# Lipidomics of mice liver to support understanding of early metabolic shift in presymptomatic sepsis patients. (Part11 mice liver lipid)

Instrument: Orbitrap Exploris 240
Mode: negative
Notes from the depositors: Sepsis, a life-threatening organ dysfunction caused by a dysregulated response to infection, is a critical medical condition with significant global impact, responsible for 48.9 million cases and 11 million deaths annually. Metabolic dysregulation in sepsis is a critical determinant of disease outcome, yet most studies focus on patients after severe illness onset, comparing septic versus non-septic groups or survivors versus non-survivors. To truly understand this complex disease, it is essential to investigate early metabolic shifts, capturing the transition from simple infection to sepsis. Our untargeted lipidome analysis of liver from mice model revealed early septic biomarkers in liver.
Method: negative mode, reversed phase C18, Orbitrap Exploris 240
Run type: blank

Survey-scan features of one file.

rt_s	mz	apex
1264	530.867	1.3e5
1264	696.860	1.1e5
1264	542.841	1.0e5
1264	929.776	7.8e4
1264	906.778	6.8e4
1264	672.799	6.4e4
1265	640.844	1.5e5
1265	588.837	1.4e5
1265	628.873	1.2e5
1265	808.773	7.3e4
1265	934.727	7.0e4
1265	845.810	6.8e4
1265	922.758	6.7e4
1265	786.781	6.7e4
1265	740.786	6.5e4
1265	660.826	6.4e4
1265	600.810	5.9e4
1266	656.825	1.6e5
1266	944.750	8.8e4
1266	436.883	7.4e4
1266	960.724	6.0e4
1266	604.811	6.0e4
1266	452.862	1.2e5
1266	770.802	7.7e4
1266	396.848	6.6e4
1267	204.940	8.5e4
1267	566.841	6.8e4
1267	391.887	6.0e4
1268	520.850	1.3e5
1268	260.873	8.8e4
1268	702.816	6.0e4
1269	384.874	1.2e5
1269	492.899	1.1e5
1269	232.922	7.0e4
1269	718.794	6.9e4
1269	854.769	6.0e4
1270	644.850	1.2e5
1270	650.807	8.8e4
1270	249.978	1.5e6
1270	235.926	8.7e5
